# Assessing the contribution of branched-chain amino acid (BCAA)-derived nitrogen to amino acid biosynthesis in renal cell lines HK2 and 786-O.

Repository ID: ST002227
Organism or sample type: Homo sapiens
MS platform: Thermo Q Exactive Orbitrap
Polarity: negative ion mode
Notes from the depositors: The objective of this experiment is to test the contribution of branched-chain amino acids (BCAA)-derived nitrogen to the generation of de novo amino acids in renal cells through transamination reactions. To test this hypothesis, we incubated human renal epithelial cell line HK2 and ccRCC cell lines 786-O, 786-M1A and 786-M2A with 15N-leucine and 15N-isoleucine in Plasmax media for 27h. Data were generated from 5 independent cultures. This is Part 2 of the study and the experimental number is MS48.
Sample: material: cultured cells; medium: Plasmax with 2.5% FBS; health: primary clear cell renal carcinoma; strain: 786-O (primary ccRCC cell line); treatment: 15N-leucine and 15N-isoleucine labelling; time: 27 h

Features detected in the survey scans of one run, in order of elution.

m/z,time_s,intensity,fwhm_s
318.079,572,8.5e4,17
238.108,572,8.5e4,77
227.051,572,7.7e4,16
103.003,572,7.1e4,24
562.197,572,5.6e4,14
171.028,572,5.2e4,16
169.098,574,6.6e5,31
129.092,574,5.3e5,90
289.116,574,2.2e5,16
381.109,574,1.8e5,23
316.116,574,1.7e5,16
471.145,574,9.9e4,16
666.248,574,6.5e4,11
253.986,574,5.0e4,23
354.071,574,5.0e4,15
288.119,575,7.4e5,18
90.971,575,5.8e5,18
125.900,575,5.6e5,56
155.059,575,3.9e5,24
402.077,575,1.5e5,16
254.988,575,1.5e5,17
644.266,575,1.4e5,14
78.959,575,1.3e5,16
409.146,575,1.1e5,18
244.118,575,8.0e4,65
91.040,575,7.6e4,86
136.051,575,7.4e4,14
493.128,575,5.2e4,17
346.039,575,4.8e4,17
728.248,575,4.6e4,9
96.969,576,5.9e5,38
230.019,576,4.4e5,16
340.077,576,2.5e5,17
300.084,576,2.2e5,16
324.057,576,1.9e5,18
181.026,576,1.7e5,17
513.197,576,1.6e5,14
282.091,576,1.2e5,19
149.096,576,1.2e5,204
295.101,576,8.7e4,21
236.977,576,7.7e4,16
264.160,576,7.5e4,62
332.116,576,7.2e4,23
142.050,576,7.1e4,96
302.100,577,5.6e5,17
176.043,577,3.8e5,34
242.079,577,3.6e5,16
428.108,577,3.4e5,11
137.035,577,2.3e5,28
411.164,577,2.2e5,15
575.197,577,1.6e5,12
597.179,577,1.4e5,11
154.043,577,1.3e5,15
292.071,577,1.2e5,10
94.993,577,1.1e5,20
78.958,577,1.1e5,20
258.037,577,9.4e4,17
226.963,577,8.3e4,15
299.100,577,6.4e4,19
79.526,577,5.8e4,16
121.065,577,5.6e4,43
442.124,577,5.0e4,11
423.156,577,4.9e4,19
152.995,579,2.6e5,20
213.016,579,1.9e5,19
219.003,579,1.8e5,16
360.068,579,1.7e5,16
207.003,579,1.6e5,21
154.086,579,1.5e5,14
125.000,579,1.3e5,16
134.047,579,1.0e5,201
215.092,579,8.8e4,38
167.011,579,8.1e4,15
228.063,579,7.8e4,12
244.170,579,6.6e4,36
318.120,579,6.4e4,17
219.102,579,5.5e4,11
232.980,579,5.3e4,18
330.170,579,5.2e4,25
241.011,579,4.7e4,10
193.035,580,2.4e5,29
365.114,580,9.8e4,11
172.142,580,7.5e4,77
134.961,580,5.6e4,9
261.063,581,2.8e5,12
163.061,581,1.3e5,199
288.075,581,1.0e5,15
89.043,581,1.0e5,6
154.070,581,8.6e4,11
283.973,581,7.9e4,12
86.024,581,7.2e4,184
122.024,581,4.7e4,23
281.977,582,8.3e5,11
285.063,582,3.7e5,12
76.970,582,3.4e5,67
96.977,582,3.2e5,38
147.029,582,3.1e5,64
282.976,582,9.5e4,11
214.970,582,7.4e4,18
199.097,582,4.7e4,12
255.008,584,7.2e4,13
343.062,584,6.7e4,28
94.977,584,6.6e4,16
198.864,584,6.0e4,6
114.056,585,3.0e5,20
420.117,585,1.1e5,12
110.024,585,8.1e4,54
120.045,585,7.8e4,49
347.102,585,6.2e4,48
148.004,585,5.9e4,11
235.120,585,5.1e4,19
102.056,586,4.0e5,18
239.039,586,3.8e5,35
359.954,586,1.4e5,11
406.003,586,6.3e4,18
436.111,586,5.5e4,16
219.185,587,9.0e4,43
277.144,587,8.4e4,23
187.060,587,7.6e4,58
446.041,587,7.0e4,18
112.051,589,2.2e5,44
375.949,589,6.2e4,16
217.057,589,5.9e4,35
208.984,591,1.5e5,14
374.093,591,9.3e4,15
165.040,593,3.4e5,494
172.949,593,6.2e4,10
206.046,593,5.0e4,33
173.957,594,7.7e5,45
170.996,594,5.8e5,39
228.931,594,2.0e5,15
234.921,594,1.6e5,18
334.895,594,9.9e4,10
166.022,594,6.2e4,43
219.142,594,5.5e4,31
83.036,594,4.6e4,68
80.917,595,1.8e5,24
294.902,595,8.9e4,14
206.949,595,6.0e4,16
262.906,595,4.6e4,15
146.965,596,3.1e5,15
302.072,596,1.5e5,13
258.920,596,7.1e4,48
275.053,596,5.4e4,11
330.861,596,5.3e4,16
319.002,596,5.1e4,8
276.062,596,4.9e4,6
145.053,598,1.0e5,13
394.146,598,6.8e4,13
172.965,598,4.6e4,11
90.971,599,7.3e5,24
145.054,599,1.3e5,16
292.058,599,1.2e5,15
325.124,599,6.7e4,16
457.166,599,6.1e4,11
281.150,600,1.3e5,89
239.076,600,1.2e5,16
378.972,600,1.1e5,24
172.950,600,5.0e4,30
129.092,601,4.6e5,8
322.112,601,3.2e5,16
385.145,603,3.4e5,13
273.007,603,2.1e5,20
403.554,603,1.6e5,18
107.025,603,1.3e5,11
201.019,603,1.1e5,16
298.112,603,9.5e4,16
166.050,603,9.1e4,188
397.068,603,8.7e4,15
230.039,604,7.2e5,23
146.058,604,3.1e5,16
207.035,604,2.7e5,16
114.019,604,2.5e5,6
335.094,604,1.8e5,13
229.043,604,1.7e5,19
357.076,604,1.5e5,14
109.040,604,6.3e4,19
93.019,604,6.2e4,20
94.971,604,5.1e4,21
503.145,604,5.0e4,9
300.130,604,4.8e4,14
95.980,605,4.4e5,8
397.003,605,3.1e5,16
145.056,605,3.1e5,11
291.130,605,2.0e5,10
101.072,605,1.6e5,10
463.040,605,6.9e4,13
481.163,605,6.2e4,9
503.032,605,5.2e4,11
125.035,606,1.9e5,16
111.020,606,1.5e5,41
378.993,606,9.5e4,14
219.186,606,8.7e4,29
277.114,606,5.7e4,5
525.126,606,5.5e4,9
146.067,606,5.3e4,16
145.109,606,4.8e4,10
132.043,608,4.1e5,8
113.035,608,4.1e5,16
168.042,608,2.1e5,25
145.080,608,1.3e5,13
313.000,608,1.2e5,24
308.097,608,4.7e4,15
166.040,608,4.7e4,23
147.068,608,4.6e4,14
299.096,609,6.1e5,13
114.019,609,3.1e5,10
145.041,609,8.5e4,14
95.025,609,7.1e4,15
306.008,609,5.5e4,6
372.954,609,5.2e4,8
103.999,610,5.0e5,6
305.010,610,3.0e5,14
203.834,610,2.6e5,109
153.027,610,1.3e5,16
207.829,610,9.0e4,53
116.959,610,8.1e4,46
300.093,610,7.2e4,10
365.134,610,6.8e4,19
94.983,610,6.6e4,26
343.061,610,6.0e4,11
216.023,611,1.7e5,18
96.984,611,9.8e4,82
285.081,611,6.3e4,13
382.988,611,5.6e4,10
286.059,611,5.5e4,13
140.919,613,1.2e5,40
143.915,613,8.7e4,48
219.166,613,7.9e4,10
105.936,614,7.2e5,65
194.868,614,2.9e5,55
205.832,614,2.6e5,114
80.917,614,2.1e5,21
249.054,614,1.7e5,15
418.964,614,6.5e4,19
198.864,614,5.3e4,29
403.193,614,4.8e4,8
142.917,615,1.1e5,41
172.965,615,5.3e4,14
134.864,616,6.1e5,5
146.965,616,4.6e5,13
210.931,616,3.8e5,5
286.911,616,3.4e5,5
98.967,616,3.3e5,5
136.863,616,2.9e5,5
130.062,616,2.8e5,10
183.082,616,2.2e5,6
288.908,616,1.5e5,5
140.978,616,9.3e4,41
166.957,616,9.1e4,51
265.147,616,8.1e4,13
274.880,616,5.3e4,19
325.183,616,5.1e4,8
268.924,616,5.0e4,10
144.975,618,3.3e5,122
334.895,618,1.1e5,11
117.928,618,1.1e5,41
273.882,618,9.8e4,19
196.903,618,9.0e4,40
94.983,618,6.9e4,14
195.905,619,2.9e5,44
228.931,619,2.4e5,14
162.959,619,2.3e5,16
188.939,619,1.1e5,18
180.812,619,1.0e5,39
294.903,619,9.5e4,15
222.914,619,8.9e4,16
328.878,619,7.6e4,11
400.867,619,7.4e4,10
222.764,619,7.1e4,5
206.949,619,5.7e4,18
94.978,619,4.9e4,6
224.762,619,4.7e4,19
272.882,620,4.8e5,39
233.923,620,2.5e5,20
156.943,620,2.0e5,46
252.883,620,1.7e5,23
78.919,620,1.6e5,44
192.911,620,9.5e4,21
262.907,620,7.0e4,15
311.901,620,5.9e4,14
391.907,620,5.8e4,14
163.049,620,4.7e4,8
236.952,620,4.7e4,15
174.954,621,5.1e5,46
313.930,621,3.4e5,24
167.851,621,2.2e5,65
292.890,621,1.7e5,15
174.961,621,1.2e5,21
171.847,621,1.1e5,55
350.860,621,8.9e4,13
332.858,621,7.1e4,18
314.929,621,6.2e4,18
93.019,621,5.7e4,10
310.901,623,2.7e5,19
254.881,623,1.9e5,19
155.946,623,1.5e5,49
330.860,623,9.3e4,16
456.004,623,8.1e4,5
370.868,623,7.1e4,15
134.961,623,6.2e4,19
477.985,623,6.0e4,5
126.030,623,5.7e4,18
138.019,624,7.4e5,53
170.996,624,5.7e5,14
235.953,624,4.5e5,43
278.000,624,3.4e5,6
372.021,624,1.6e5,6
664.116,624,1.4e5,11
126.905,624,6.7e4,46
265.019,624,6.6e4,9
129.032,625,4.0e5,6
99.045,625,3.1e5,16
350.039,625,3.0e5,10
411.089,625,1.8e5,6
116.934,625,1.2e5,186
244.118,625,9.1e4,10
173.045,625,8.1e4,53
192.033,625,5.1e4,11
76.521,626,3.4e5,5
196.866,626,2.4e5,66
114.936,626,2.2e5,99
189.076,626,1.7e5,9
242.103,626,1.3e5,111
680.103,626,1.2e5,14
216.087,626,7.1e4,10
219.063,628,7.5e5,9
129.038,628,2.4e5,4
329.062,628,1.4e5,6
366.989,628,1.1e5,14
406.001,629,4.3e5,11
306.099,629,3.9e5,14
129.019,629,2.6e5,6
346.055,629,2.3e5,11
386.002,629,1.7e5,6
344.023,629,1.7e5,9
306.110,629,1.6e5,14
107.050,629,1.5e5,204
289.062,629,1.2e5,7
175.060,629,1.0e5,28
215.055,629,9.7e4,14
197.056,629,8.8e4,9
155.107,629,8.6e4,98
153.032,630,6.9e5,12
304.060,630,2.7e5,15
254.078,630,1.7e5,9
387.999,630,1.4e5,10
127.076,630,1.4e5,206
406.999,630,1.3e5,7
175.024,630,1.1e5,9
135.540,630,1.1e5,5
143.046,630,1.1e5,6
115.053,630,4.6e4,18
329.053,631,7.5e5,16
273.085,631,4.6e5,12
305.044,631,4.5e5,19
76.521,631,4.3e5,10
657.123,631,2.7e5,14
658.121,631,2.2e5,12
679.105,631,1.6e5,15
262.086,631,1.4e5,9
260.088,631,1.3e5,7
76.770,631,1.3e5,11
210.087,631,1.2e5,10
170.045,631,1.1e5,16
228.098,631,1.1e5,11
223.027,631,1.1e5,210
160.007,631,6.6e4,6
635.141,633,7.5e5,12
475.110,633,7.1e5,11
636.139,633,5.1e5,11
321.087,633,2.6e5,20
288.065,634,3.1e5,12
203.000,634,2.0e5,17
205.159,634,1.9e5,302
177.033,634,1.6e5,9
273.092,634,1.4e5,12
128.020,634,5.7e4,14
146.026,635,8.4e5,15
147.036,635,6.4e5,14
146.062,635,5.7e5,5
497.092,635,4.4e5,12
236.173,635,3.7e5,613
476.108,635,3.1e5,11
147.023,635,2.5e5,12
147.053,635,2.4e5,14
232.058,635,1.6e5,10
102.064,635,1.5e5,16
317.081,635,1.4e5,5
144.066,635,6.4e4,16
231.061,636,5.6e5,14
98.024,636,3.6e5,185
152.035,636,2.8e5,412
115.040,636,2.7e5,470
498.089,636,2.6e5,16
331.045,636,2.5e5,13
140.071,636,2.0e5,28
213.078,636,1.7e5,9
519.073,636,1.6e5,7
202.003,638,6.3e5,15
